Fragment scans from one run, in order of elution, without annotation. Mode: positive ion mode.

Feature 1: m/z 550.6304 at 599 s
m/z | abundance
113.0627 | 5
121.0661 | 4
123.0432 | 6
149.0735 | 4
174.9924 | 4
184.9730 | 5
194.0137 | 4
222.8458 | 5
265.1534 | 4
293.1376 | 5
298.3557 | 4
299.0793 | 4
305.1355 | 6
339.1522 | 4
351.1797 | 6
364.1931 | 5
399.2140 | 4
511.3582 | 4
547.3253 | 4
548.4123 | 4
548.4946 | 4
550.6282 | 100

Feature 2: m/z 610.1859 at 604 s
m/z | abundance
149.0452 | 15
167.0584 | 37
221.0857 | 15
239.0947 | 97
240.0941 | 17
255.2346 | 15
266.9971 | 10
281.0527 | 12
285.0108 | 85
286.0082 | 14
299.0607 | 88
300.0620 | 21
303.0182 | 20
355.0695 | 100
356.0713 | 49
357.0672 | 23
373.0856 | 20
400.9889 | 14
415.0304 | 14
418.9952 | 38
419.9888 | 10
420.9860 | 11

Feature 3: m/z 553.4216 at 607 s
m/z | abundance
156.9892 | 7
178.8947 | 8
181.0908 | 7
191.0710 | 8
201.0438 | 7
223.1008 | 12
237.1125 | 13
239.0745 | 7
279.1662 | 9
281.2849 | 8
283.1152 | 7
296.2666 | 7
298.3424 | 9
299.3527 | 10
309.0715 | 7
371.2222 | 20
505.2660 | 7
550.5588 | 13
550.6318 | 100
551.5460 | 10
551.6317 | 78
553.4230 | 44

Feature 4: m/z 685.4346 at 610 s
m/z | abundance
142.1583 | 7
177.1272 | 7
195.1027 | 8
205.0869 | 6
225.0469 | 6
290.9933 | 6
291.1237 | 6
297.2746 | 8
298.2430 | 8
311.2461 | 8
311.2880 | 20
341.1359 | 6
345.1201 | 7
371.2124 | 6
383.1371 | 6
385.2241 | 6
419.3059 | 6
517.4835 | 6
585.5135 | 6
683.5423 | 7
683.6212 | 7
685.4305 | 100

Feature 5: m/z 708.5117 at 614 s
m/z | abundance
209.0778 | 3
284.2980 | 3
311.2925 | 4
383.1375 | 6
439.1991 | 30
440.2031 | 6
465.2249 | 3
495.2639 | 100
496.2633 | 28
497.2708 | 10
522.5252 | 5
551.2290 | 4
551.3273 | 96
552.2494 | 3
552.3301 | 38
553.3289 | 12
607.3913 | 69
608.3936 | 36
609.3870 | 7
663.4566 | 32
664.4602 | 20
665.4546 | 5

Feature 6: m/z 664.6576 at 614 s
m/z | abundance
95.0948 | 4
109.1070 | 6
266.2838 | 15
283.2622 | 23
284.2925 | 100
285.3001 | 13
311.2935 | 17
383.1371 | 8
439.2015 | 36
440.2029 | 8
495.2660 | 95
496.2679 | 36
497.2809 | 4
504.5168 | 10
505.5157 | 5
522.5215 | 32
523.5245 | 5
551.3274 | 54
552.3311 | 26
553.3286 | 7
607.3881 | 20
608.3948 | 8

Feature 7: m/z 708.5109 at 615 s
m/z | abundance
383.1426 | 3
439.2022 | 23
440.1984 | 4
495.2627 | 100
496.2650 | 28
497.2682 | 6
551.2470 | 3
551.3264 | 88
552.3313 | 37
553.3331 | 9
607.3903 | 62
608.3936 | 26
609.3911 | 5
663.4543 | 41
664.4542 | 16
665.4578 | 6

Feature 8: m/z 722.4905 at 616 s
m/z | abundance
439.2010 | 6
495.2662 | 32
496.2666 | 8
551.3279 | 29
552.3348 | 12
607.3904 | 20
608.3918 | 8
663.4551 | 8
664.4579 | 4
685.4372 | 100
686.4409 | 7

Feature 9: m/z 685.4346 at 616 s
m/z | abundance
685.4341 | 100

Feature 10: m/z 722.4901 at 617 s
m/z | abundance
439.1981 | 3
440.2098 | 2
495.2629 | 29
496.2696 | 11
551.3280 | 30
552.3307 | 11
607.3909 | 21
608.4012 | 5
663.4462 | 10
664.4659 | 3
685.4351 | 100
686.4380 | 7

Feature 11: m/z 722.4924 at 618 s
m/z | abundance
307.1041 | 2
439.2055 | 6
495.1634 | 3
495.2633 | 35
496.2627 | 6
497.2718 | 4
551.3262 | 27
552.3317 | 10
553.4293 | 3
607.3896 | 20
608.3933 | 7
609.4039 | 3
663.4489 | 7
664.4558 | 6
685.3029 | 4
685.4348 | 100
686.4331 | 9

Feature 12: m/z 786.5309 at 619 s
m/z | abundance
124.0899 | 100
125.0893 | 11
132.9895 | 6
153.0393 | 6
181.0888 | 7
191.0999 | 6
195.0026 | 13
195.0847 | 6
198.9798 | 15
251.0811 | 6
276.8362 | 6
287.0619 | 7
300.3259 | 6
303.0533 | 9
330.2350 | 6
351.1494 | 8
389.2688 | 7
435.2768 | 6
495.2966 | 6
553.4058 | 8
607.3544 | 6
782.5000 | 7

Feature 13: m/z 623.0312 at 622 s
m/z | abundance
125.9948 | 12
274.9293 | 13
287.9414 | 12
289.9427 | 12
290.9269 | 10
291.9403 | 17
331.9504 | 20
349.9610 | 7
351.9583 | 13
371.9706 | 8
393.9709 | 34
395.9693 | 7
413.9745 | 21
415.9676 | 16
455.9904 | 20
475.9885 | 14
477.9898 | 35
520.0024 | 8
540.0046 | 100
541.0121 | 8
558.0162 | 32
623.0338 | 78

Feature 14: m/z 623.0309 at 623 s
m/z | abundance
125.9955 | 7
204.9706 | 7
237.1132 | 6
243.9433 | 7
289.9444 | 10
291.9376 | 10
331.9439 | 8
350.9568 | 8
351.9478 | 12
391.9774 | 7
393.9671 | 17
413.9749 | 13
415.9741 | 20
455.9844 | 27
457.9880 | 6
475.9869 | 21
476.9922 | 8
477.9890 | 31
540.0057 | 100
541.0059 | 12
558.0118 | 27
623.0309 | 83

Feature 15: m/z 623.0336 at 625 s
m/z | abundance
125.9981 | 9
282.2553 | 6
312.3022 | 6
331.9448 | 9
351.9592 | 12
353.9526 | 7
371.9701 | 10
393.9660 | 18
413.9740 | 21
415.9695 | 17
416.9595 | 7
455.9806 | 22
475.9888 | 33
477.9879 | 37
539.9474 | 9
540.0048 | 100
540.9919 | 8
558.0179 | 37
559.5153 | 8
560.5313 | 10
561.5241 | 10
623.0272 | 78

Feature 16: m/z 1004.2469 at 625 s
m/z | abundance
167.0567 | 19
223.0659 | 38
285.0119 | 16
287.0057 | 17
299.0578 | 24
300.0661 | 36
301.0668 | 28
355.0684 | 91
356.0739 | 28
357.0691 | 61
358.0663 | 32
359.0259 | 58
361.0228 | 29
372.0997 | 36
373.0897 | 53
374.0787 | 21
429.0848 | 17
430.0798 | 23
431.0866 | 52
432.0753 | 17
446.1208 | 15
1004.2523 | 100

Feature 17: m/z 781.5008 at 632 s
m/z | abundance
138.1286 | 5
193.0841 | 6
198.9750 | 100
216.9890 | 9
224.0366 | 5
264.2698 | 5
282.1210 | 5
285.1429 | 5
286.1740 | 5
294.1448 | 5
295.1146 | 5
353.9736 | 5
378.1538 | 5
441.2854 | 5
475.2281 | 5
497.2190 | 5
507.3159 | 6
559.5143 | 19
631.5755 | 5
696.3282 | 5
779.7192 | 6
781.5076 | 38

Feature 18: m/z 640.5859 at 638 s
m/z | abundance
137.0293 | 5
175.0332 | 5
185.0428 | 4
194.0907 | 5
255.1041 | 5
255.2293 | 22
256.2375 | 6
282.2708 | 4
283.2620 | 100
284.2643 | 12
285.1063 | 5
285.2757 | 9
293.1412 | 5
300.2961 | 4
311.2921 | 27
312.2970 | 12
351.1707 | 5
388.9944 | 4
475.3463 | 5
503.2152 | 5
601.0516 | 5
637.5289 | 6

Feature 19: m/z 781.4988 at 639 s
m/z | abundance
124.9409 | 6
169.0455 | 6
178.1108 | 6
191.0287 | 7
198.9760 | 100
216.9272 | 10
216.9905 | 19
218.9130 | 7
297.0772 | 7
299.2571 | 7
329.2578 | 7
372.1509 | 6
409.1705 | 6
453.2715 | 8
475.2316 | 7
506.5239 | 7
559.4366 | 7
559.5181 | 8
569.3620 | 7
778.6740 | 7
779.7135 | 7
781.4977 | 64

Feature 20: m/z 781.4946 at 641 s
m/z | abundance
123.0471 | 9
155.0478 | 7
179.0381 | 7
181.0833 | 9
190.9501 | 8
198.8818 | 7
198.9742 | 100
216.9889 | 9
226.9578 | 9
253.1535 | 8
256.9641 | 9
307.1291 | 6
319.1170 | 7
329.2393 | 7
331.9809 | 6
353.1532 | 6
363.1777 | 6
414.0642 | 7
496.2018 | 6
545.3154 | 8
566.5118 | 10
781.4900 | 69

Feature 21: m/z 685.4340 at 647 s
m/z | abundance
121.0756 | 4
175.9504 | 3
177.0151 | 4
177.0567 | 3
223.0684 | 3
253.1022 | 4
297.2791 | 14
300.1418 | 3
311.2907 | 28
312.2965 | 7
319.9939 | 3
352.1777 | 4
359.0257 | 3
429.0862 | 4
450.9511 | 4
481.2864 | 3
553.2949 | 3
555.1666 | 4
682.6411 | 5
683.5716 | 6
683.6315 | 4
685.4327 | 100

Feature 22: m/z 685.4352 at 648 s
m/z | abundance
132.9867 | 5
145.0359 | 4
167.1163 | 4
175.0349 | 8
176.0706 | 6
184.9917 | 5
205.0425 | 4
229.0075 | 4
247.1676 | 5
268.0636 | 4
283.2639 | 13
284.2566 | 4
297.2753 | 14
311.2878 | 8
344.1562 | 5
367.1667 | 4
369.1678 | 4
423.1054 | 4
682.6271 | 7
683.3577 | 4
683.6291 | 6
685.4368 | 100

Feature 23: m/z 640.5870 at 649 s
m/z | abundance
107.0898 | 4
123.0407 | 4
162.9810 | 4
176.9860 | 4
190.9689 | 4
205.0511 | 4
207.1015 | 8
208.1038 | 4
227.0768 | 4
255.2311 | 22
283.2611 | 100
284.2692 | 24
285.2657 | 5
286.9820 | 4
309.1333 | 8
311.2932 | 33
312.2976 | 7
320.1940 | 4
354.3274 | 5
358.3230 | 4
437.1672 | 4
585.5389 | 5

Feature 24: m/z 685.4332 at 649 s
m/z | abundance
111.1259 | 6
155.0128 | 4
176.0668 | 8
184.8811 | 5
204.0644 | 5
212.2143 | 5
217.0809 | 5
222.1508 | 5
241.1559 | 6
279.1960 | 5
283.1382 | 4
283.2601 | 13
297.2794 | 17
311.2953 | 18
312.2938 | 9
329.1739 | 5
398.9966 | 5
564.0700 | 5
627.5717 | 5
682.6611 | 5
683.6366 | 8
685.4423 | 100

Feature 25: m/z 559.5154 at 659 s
m/z | abundance
110.1095 | 4
132.9912 | 3
134.0171 | 5
170.1291 | 4
184.9792 | 5
196.0660 | 3
197.0801 | 3
200.9810 | 4
204.9518 | 4
205.0314 | 3
207.0996 | 4
226.9531 | 3
256.2549 | 3
268.9626 | 4
278.9883 | 4
279.1395 | 3
298.3509 | 4
313.2951 | 3
328.8487 | 3
433.2447 | 3
556.2780 | 4
559.5190 | 100

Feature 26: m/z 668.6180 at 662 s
m/z | abundance
226.9544 | 2
278.1425 | 2
283.2112 | 4
283.2611 | 100
284.2663 | 16
311.2942 | 83
312.2928 | 18
466.2297 | 3
668.6160 | 17

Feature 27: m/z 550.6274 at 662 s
m/z | abundance
101.0725 | 5
124.0883 | 5
132.9920 | 7
172.0292 | 5
176.0708 | 5
207.0642 | 5
221.1163 | 6
236.1753 | 6
253.9191 | 5
268.1232 | 5
298.3398 | 9
316.2060 | 5
343.1695 | 5
359.2025 | 6
375.1655 | 6
405.1536 | 5
437.1837 | 6
446.0945 | 5
461.2172 | 5
461.3515 | 5
548.5161 | 5
550.6235 | 100

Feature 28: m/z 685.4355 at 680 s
m/z | abundance
119.0508 | 6
121.0290 | 5
133.9784 | 7
138.0662 | 5
147.9924 | 5
158.9604 | 6
190.0926 | 6
193.0747 | 5
199.0817 | 6
283.2638 | 18
287.8199 | 8
297.2212 | 7
297.2687 | 17
311.2922 | 40
312.2920 | 8
313.2870 | 5
317.2018 | 6
445.2307 | 6
473.4247 | 5
619.4135 | 5
682.6155 | 5
685.4318 | 100

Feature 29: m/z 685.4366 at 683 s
m/z | abundance
136.0162 | 3
177.0538 | 3
197.0747 | 4
211.0901 | 6
218.0623 | 4
225.0408 | 4
237.1377 | 3
281.1001 | 3
297.2769 | 16
298.2823 | 8
311.2933 | 17
312.2939 | 8
317.0629 | 4
325.3089 | 4
345.0258 | 4
367.1745 | 4
399.2231 | 4
515.1057 | 3
682.6411 | 6
683.3165 | 4
683.6349 | 8
685.4340 | 100

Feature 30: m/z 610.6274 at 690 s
m/z | abundance
123.0412 | 2
165.0501 | 3
177.1339 | 3
253.1348 | 4
255.2317 | 36
256.2383 | 4
281.2955 | 27
282.2796 | 97
283.2816 | 32
284.2684 | 6
299.2538 | 3
299.2759 | 4
299.3066 | 25
300.3100 | 3
309.3264 | 31
310.3102 | 100
311.1248 | 3
311.3206 | 20
327.3364 | 40
328.3466 | 4
565.5668 | 13
566.5728 | 7

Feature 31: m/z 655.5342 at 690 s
m/z | abundance
132.9953 | 3
158.9451 | 3
162.0603 | 3
203.0417 | 3
283.0424 | 3
283.2393 | 3
283.2645 | 15
284.2594 | 3
297.2812 | 11
309.1620 | 3
311.2978 | 11
323.1613 | 3
337.0183 | 3
521.2652 | 3
577.4448 | 3
587.5470 | 100
588.4650 | 3
588.5538 | 52
589.5199 | 4
589.5555 | 13
590.5199 | 3
653.2587 | 4

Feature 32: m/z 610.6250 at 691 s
m/z | abundance
223.0928 | 3
255.2334 | 12
256.2073 | 2
281.2932 | 16
282.2808 | 100
283.2819 | 26
295.1035 | 2
299.0554 | 3
299.3053 | 31
300.3130 | 11
301.3147 | 3
309.1652 | 2
309.3244 | 23
310.3104 | 87
311.3151 | 10
312.3282 | 2
326.2921 | 2
327.3341 | 18
328.3456 | 9
565.5745 | 8
566.5745 | 4
567.5839 | 2

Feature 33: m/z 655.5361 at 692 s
m/z | abundance
111.0119 | 2
161.0251 | 2
255.2255 | 2
283.2624 | 12
297.2829 | 5
311.2980 | 3
315.0281 | 2
321.1640 | 2
587.4544 | 2
587.5506 | 100
588.5496 | 26
589.5544 | 10

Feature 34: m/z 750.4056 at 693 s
m/z | abundance
150.9750 | 3
194.0300 | 3
223.0988 | 4
253.1404 | 3
282.2443 | 2
312.1592 | 3
319.1306 | 3
343.2325 | 4
381.1450 | 3
423.2502 | 3
436.7445 | 3
457.1657 | 3
587.4813 | 3
587.5493 | 7
588.5626 | 4
627.2787 | 3
709.3806 | 100
710.3887 | 39
711.3804 | 54
712.3981 | 22
713.3885 | 4
750.4142 | 4

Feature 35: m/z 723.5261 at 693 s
m/z | abundance
160.0358 | 2
217.9681 | 2
268.1539 | 3
277.1639 | 3
284.1309 | 3
301.3043 | 3
309.3154 | 3
311.3022 | 3
327.1835 | 2
329.1659 | 2
401.1818 | 3
409.2347 | 2
435.2419 | 2
511.4020 | 3
587.4254 | 4
587.5466 | 100
588.4244 | 2
588.5576 | 40
588.6593 | 2
589.5505 | 11
685.4327 | 17
721.6284 | 3

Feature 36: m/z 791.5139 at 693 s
m/z | abundance
137.0595 | 8
158.9659 | 23
163.1506 | 5
181.0856 | 8
190.1098 | 7
195.0112 | 6
216.9704 | 6
226.9548 | 39
231.0968 | 5
235.0909 | 5
247.0630 | 6
293.0965 | 5
300.3288 | 13
457.0755 | 5
477.0136 | 6
517.1992 | 6
587.5439 | 100
588.5488 | 51
589.5389 | 10
611.5825 | 7
655.2791 | 5
721.6074 | 6

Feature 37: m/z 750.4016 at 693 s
m/z | abundance
193.0045 | 3
219.0591 | 3
251.1209 | 5
267.1294 | 3
269.1485 | 3
269.8164 | 3
286.1121 | 3
290.1465 | 3
321.2261 | 3
338.0390 | 5
363.2074 | 3
587.5422 | 3
643.4173 | 3
653.3053 | 3
709.3786 | 100
710.3871 | 46
711.2985 | 5
711.3813 | 45
712.3762 | 18
713.3820 | 4
747.5612 | 3
750.4111 | 4

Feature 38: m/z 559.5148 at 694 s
m/z | abundance
169.0879 | 6
191.0349 | 6
211.1093 | 9
214.9927 | 7
225.0232 | 6
233.1219 | 6
237.1089 | 7
241.0411 | 8
241.0659 | 6
249.1382 | 7
255.9096 | 7
279.1629 | 9
332.2729 | 7
333.9854 | 5
355.2026 | 6
399.2995 | 7
463.2992 | 5
487.2663 | 5
517.3926 | 7
557.5661 | 7
559.5124 | 100

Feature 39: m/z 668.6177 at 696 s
m/z | abundance
132.9902 | 2
181.0838 | 2
211.0920 | 2
283.2627 | 100
284.2683 | 12
311.2935 | 81
312.2950 | 14
318.9664 | 2
323.1241 | 3
668.6165 | 13

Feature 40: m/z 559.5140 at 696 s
m/z | abundance
132.9928 | 8
149.1307 | 6
167.0681 | 7
174.9971 | 6
175.0321 | 6
183.1106 | 7
189.0486 | 6
196.9844 | 6
205.0457 | 6
245.0856 | 8
247.1995 | 7
249.1409 | 7
283.1121 | 6
311.1429 | 6
319.2271 | 8
323.1388 | 7
324.3242 | 7
368.9771 | 6
445.3081 | 6
515.0116 | 7
557.5005 | 8
559.5222 | 100

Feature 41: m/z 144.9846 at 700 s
m/z | abundance
103.9607 | 18
105.9513 | 5
116.9783 | 6
121.9694 | 100
123.9684 | 52
133.9632 | 5

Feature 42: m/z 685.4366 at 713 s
m/z | abundance
125.0277 | 6
163.0847 | 5
181.0854 | 7
226.9599 | 5
252.8742 | 6
256.0622 | 4
270.1325 | 5
283.2577 | 13
287.1244 | 4
297.2697 | 14
298.2812 | 9
301.2097 | 5
311.2968 | 27
312.3016 | 10
345.2095 | 5
365.0902 | 6
438.2098 | 4
520.3771 | 6
629.5573 | 4
683.4379 | 5
683.6348 | 9
685.4396 | 100

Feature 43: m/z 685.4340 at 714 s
m/z | abundance
123.0458 | 9
123.1178 | 7
225.0745 | 7
232.0584 | 7
259.0496 | 7
283.0433 | 9
283.2582 | 17
285.2732 | 7
297.2816 | 21
298.2881 | 9
307.1714 | 7
311.2978 | 30
312.2923 | 14
320.1213 | 8
325.3230 | 8
331.1635 | 8
341.0688 | 7
365.1348 | 7
389.2022 | 7
682.6219 | 9
683.6263 | 9
685.4315 | 100

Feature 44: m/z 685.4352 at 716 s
m/z | abundance
175.0336 | 9
209.0755 | 10
245.0530 | 7
265.1581 | 9
268.9639 | 8
283.2567 | 8
297.2756 | 18
307.9426 | 7
311.2878 | 28
312.3024 | 8
325.2815 | 9
337.1746 | 10
341.1620 | 11
343.0919 | 7
379.2403 | 6
415.0269 | 7
459.0426 | 6
517.4574 | 8
619.5338 | 10
683.4539 | 6
683.6411 | 10
685.4388 | 100

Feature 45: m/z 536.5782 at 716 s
m/z | abundance
111.1171 | 6
158.9638 | 4
163.0750 | 4
163.1130 | 5
178.0956 | 4
237.1080 | 4
253.2691 | 5
254.2355 | 4
255.1195 | 4
256.2672 | 8
282.2737 | 6
282.2993 | 8
283.2802 | 7
299.1196 | 5
305.1404 | 6
318.7768 | 5
345.1979 | 6
354.8166 | 4
361.1097 | 5
445.8129 | 4
477.2756 | 6
536.5737 | 100

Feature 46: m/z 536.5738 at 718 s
m/z | abundance
102.0992 | 4
107.9713 | 5
158.1563 | 6
176.0706 | 5
195.0956 | 6
209.0746 | 4
216.9168 | 4
239.0800 | 5
256.2620 | 10
257.2561 | 5
263.1552 | 8
282.2805 | 15
283.2780 | 6
295.0843 | 5
311.1475 | 5
318.7856 | 5
333.2526 | 5
365.1718 | 5
379.1747 | 5
415.8132 | 5
474.2932 | 5
536.5763 | 100

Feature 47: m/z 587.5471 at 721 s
m/z | abundance
137.9735 | 4
151.0759 | 3
153.0823 | 3
179.0669 | 4
182.0687 | 4
191.1487 | 3
199.0102 | 3
209.0822 | 4
219.0324 | 4
251.1301 | 4
349.1862 | 4
353.1806 | 4
394.1539 | 3
395.2038 | 3
417.0297 | 3
442.2398 | 4
447.2076 | 3
452.2301 | 4
455.2020 | 3
540.2016 | 4
584.3057 | 3
587.5500 | 100

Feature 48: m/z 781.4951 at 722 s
m/z | abundance
123.0485 | 6
125.1341 | 5
161.0110 | 7
162.0473 | 7
176.0671 | 8
189.0175 | 7
198.9775 | 100
199.9782 | 6
263.0933 | 8
265.1138 | 6
267.2858 | 6
275.0005 | 6
279.1611 | 6
283.1597 | 5
289.0189 | 10
341.3012 | 5
409.2189 | 7
455.1882 | 6
475.2428 | 9
497.2207 | 5
565.5358 | 5
781.4985 | 31

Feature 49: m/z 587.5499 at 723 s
m/z | abundance
132.9919 | 3
176.0620 | 5
184.9790 | 3
191.0098 | 5
193.0888 | 4
261.2190 | 3
266.0736 | 3
267.1141 | 3
268.2795 | 4
268.3123 | 3
283.1149 | 4
303.1541 | 3
314.1490 | 3
347.0344 | 3
383.1646 | 5
385.0262 | 3
386.9762 | 4
389.2073 | 4
584.3389 | 4
585.2728 | 4
587.5462 | 100

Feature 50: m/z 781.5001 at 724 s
m/z | abundance
158.9674 | 5
164.9294 | 5
167.0561 | 4
172.9782 | 5
182.9778 | 5
193.0884 | 8
198.9751 | 100
199.9785 | 7
212.9549 | 4
216.9970 | 6
219.1000 | 4
238.1184 | 4
239.0263 | 4
273.1445 | 4
311.1526 | 6
316.2276 | 4
330.2332 | 5
379.0451 | 4
406.1519 | 5
489.2772 | 4
565.5165 | 7
781.5051 | 49

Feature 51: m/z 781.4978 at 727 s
m/z | abundance
110.1112 | 4
123.0461 | 4
184.8909 | 3
185.0799 | 4
186.8925 | 4
198.9751 | 100
216.9814 | 8
254.9727 | 3
256.8683 | 3
284.8168 | 3
291.0460 | 3
299.2528 | 4
319.1931 | 4
335.1812 | 3
364.1680 | 4
380.1753 | 5
415.7807 | 3
502.3846 | 4
565.5245 | 3
588.5481 | 3
779.5161 | 3
781.4973 | 40

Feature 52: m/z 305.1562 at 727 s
m/z | abundance
118.9741 | 5
140.0922 | 6
170.0343 | 5
207.1089 | 6
212.2053 | 5
212.2382 | 8
221.0076 | 6
249.0846 | 5
249.1140 | 13
252.9090 | 5
280.7852 | 5
302.9688 | 5
303.1368 | 17
305.1546 | 100

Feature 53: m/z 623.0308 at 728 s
m/z | abundance
125.9935 | 8
287.9418 | 7
289.9441 | 14
291.9412 | 9
311.9472 | 9
331.9553 | 14
351.9748 | 8
352.9487 | 8
391.9740 | 10
393.9697 | 37
413.9758 | 16
415.9708 | 19
455.9843 | 27
457.9800 | 9
475.9930 | 23
477.9852 | 40
539.9483 | 7
540.0045 | 85
541.0175 | 6
558.0162 | 59
559.0186 | 9
623.0253 | 100

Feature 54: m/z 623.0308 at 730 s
m/z | abundance
204.9700 | 6
247.9348 | 6
287.9462 | 6
289.9408 | 5
290.9260 | 8
292.9287 | 5
331.9562 | 12
333.9450 | 8
351.9566 | 11
373.9663 | 8
393.9700 | 26
413.9738 | 12
415.9724 | 17
455.9872 | 15
457.9885 | 8
475.9887 | 21
477.9883 | 32
540.0026 | 100
541.0027 | 14
558.0149 | 34
559.0226 | 5
623.0311 | 82

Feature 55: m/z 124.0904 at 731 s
m/z | abundance
106.0725 | 7
107.0619 | 8
110.0913 | 7
122.0933 | 10
124.0900 | 100

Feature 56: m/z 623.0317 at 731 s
m/z | abundance
245.9390 | 5
267.9402 | 5
270.0030 | 6
289.9450 | 7
291.9366 | 9
311.9438 | 5
331.9535 | 17
351.9561 | 12
353.9505 | 7
373.9659 | 5
393.9714 | 31
413.9753 | 18
415.9698 | 18
455.9844 | 17
457.9835 | 9
475.9959 | 24
477.9912 | 42
478.9755 | 7
540.0057 | 100
541.0095 | 9
558.0104 | 30
623.0328 | 93

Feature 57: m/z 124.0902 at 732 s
m/z | abundance
106.0702 | 7
107.0650 | 12
108.0605 | 4
108.0725 | 5
122.1023 | 6
124.0900 | 100

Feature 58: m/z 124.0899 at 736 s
m/z | abundance
105.0489 | 6
107.0620 | 19
108.0426 | 6
124.0903 | 100

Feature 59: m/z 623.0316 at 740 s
m/z | abundance
125.9940 | 5
204.9757 | 5
289.9431 | 9
290.9254 | 5
291.9358 | 8
331.9517 | 11
351.9576 | 11
373.9634 | 5
393.9688 | 23
411.9766 | 4
413.9736 | 16
415.9732 | 13
455.9868 | 22
457.9823 | 9
475.9911 | 23
477.9884 | 45
478.9850 | 6
540.0052 | 100
541.0079 | 11
558.0154 | 35
559.0219 | 5
623.0321 | 96

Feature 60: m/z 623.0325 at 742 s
m/z | abundance
125.9939 | 4
289.9432 | 5
290.9247 | 5
291.9354 | 6
329.9585 | 4
331.9539 | 11
351.9601 | 7
353.9532 | 4
373.9654 | 5
393.9684 | 26
413.9775 | 12
415.9708 | 14
455.9870 | 20
457.9824 | 7
475.9919 | 23
477.9895 | 39
478.9918 | 5
540.0062 | 100
541.0052 | 14
558.0153 | 33
559.0225 | 5
623.0319 | 99

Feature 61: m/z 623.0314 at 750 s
m/z | abundance
269.9373 | 4
289.9434 | 7
291.9409 | 5
329.9595 | 5
331.9526 | 11
351.9597 | 10
353.9548 | 5
373.9629 | 4
393.9699 | 22
395.9666 | 4
413.9748 | 16
415.9729 | 16
455.9865 | 19
457.9825 | 7
475.9930 | 24
477.9901 | 40
478.9900 | 5
540.0057 | 100
541.0101 | 12
558.0159 | 35
559.0194 | 5
623.0321 | 85

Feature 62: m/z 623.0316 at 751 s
m/z | abundance
287.9472 | 5
289.9420 | 7
290.9262 | 5
291.9381 | 5
329.9565 | 5
331.9527 | 11
333.9491 | 5
351.9597 | 10
353.9552 | 5
393.9699 | 22
395.9638 | 5
413.9753 | 15
415.9714 | 14
455.9870 | 22
457.9836 | 6
475.9925 | 24
477.9880 | 40
478.9893 | 4
540.0051 | 100
541.0076 | 11
558.0170 | 34
623.0319 | 95

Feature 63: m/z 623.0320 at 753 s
m/z | abundance
269.9380 | 5
287.9480 | 5
289.9416 | 9
290.9276 | 5
291.9386 | 5
329.9575 | 5
331.9528 | 14
333.9480 | 5
351.9587 | 10
353.9554 | 6
393.9698 | 23
413.9751 | 14
415.9717 | 17
455.9847 | 22
457.9818 | 8
475.9916 | 24
477.9884 | 43
540.0054 | 100
541.0076 | 13
558.0162 | 36
559.0181 | 5
623.0313 | 89

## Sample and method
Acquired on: maXis
Sample: run type: blank
Project: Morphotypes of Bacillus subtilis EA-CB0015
